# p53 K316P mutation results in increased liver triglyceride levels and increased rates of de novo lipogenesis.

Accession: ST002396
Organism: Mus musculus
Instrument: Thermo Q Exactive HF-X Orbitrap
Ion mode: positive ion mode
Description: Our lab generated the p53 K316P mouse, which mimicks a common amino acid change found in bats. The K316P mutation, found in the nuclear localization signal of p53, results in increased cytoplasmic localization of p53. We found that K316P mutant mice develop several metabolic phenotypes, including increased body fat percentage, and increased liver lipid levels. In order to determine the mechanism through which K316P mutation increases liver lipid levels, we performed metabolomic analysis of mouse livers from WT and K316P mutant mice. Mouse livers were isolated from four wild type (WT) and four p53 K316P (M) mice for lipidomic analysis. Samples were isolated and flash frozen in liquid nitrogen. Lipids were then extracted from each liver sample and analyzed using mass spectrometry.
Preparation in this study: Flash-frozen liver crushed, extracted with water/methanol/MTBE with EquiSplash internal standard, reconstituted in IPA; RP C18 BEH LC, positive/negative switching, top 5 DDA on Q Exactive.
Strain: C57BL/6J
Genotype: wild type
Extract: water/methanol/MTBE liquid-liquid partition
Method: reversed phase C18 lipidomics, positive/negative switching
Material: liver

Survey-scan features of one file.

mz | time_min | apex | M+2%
879.4999 | 8.22 | 5.2e5 | -
791.7129 | 8.22 | 4.4e5 | -
600.4964 | 8.24 | 4.2e6 | -
800.5202 | 8.24 | 3.0e6 | -
619.4721 | 8.24 | 4.3e5 | -
1231.7427 | 8.26 | 7.7e5 | 31
878.5693 | 8.29 | 2.5e7 | 18
1210.8132 | 8.29 | 1.3e6 | 33
802.5933 | 8.29 | 1.3e6 | -
796.5492 | 8.29 | 1.0e6 | -
760.4917 | 8.29 | 9.3e5 | -
1215.7677 | 8.29 | 6.3e5 | -
363.2894 | 8.29 | 4.7e5 | -
785.5883 | 8.29 | 4.5e5 | -
798.5643 | 8.31 | 4.9e6 | -
900.5515 | 8.31 | 2.5e6 | 18
618.5075 | 8.31 | 2.1e6 | -
820.5486 | 8.31 | 1.6e6 | -
620.4922 | 8.31 | 1.2e6 | -
562.4815 | 8.31 | 1.0e6 | -
916.5239 | 8.31 | 5.6e5 | -
830.4714 | 8.34 | 1.1e6 | -
522.4882 | 8.34 | 5.2e5 | -
599.4278 | 8.34 | 4.4e5 | -
786.5064 | 8.36 | 1.3e7 | 14
339.2892 | 8.36 | 6.0e6 | -
645.4878 | 8.36 | 5.6e6 | -
385.2736 | 8.36 | 5.4e6 | -
838.5614 | 8.36 | 2.1e6 | -
821.5315 | 8.36 | 2.1e6 | -
865.4972 | 8.36 | 1.9e6 | -
911.6156 | 8.36 | 1.1e6 | -
649.5176 | 8.36 | 8.3e5 | -
606.5206 | 8.36 | 8.0e5 | -
859.4869 | 8.36 | 6.3e5 | -
576.4661 | 8.36 | 6.0e5 | -
858.7552 | 8.36 | 5.9e5 | -
283.2629 | 8.36 | 5.1e5 | -
725.5218 | 8.36 | 4.2e5 | -
843.5135 | 8.39 | 7.3e6 | 13
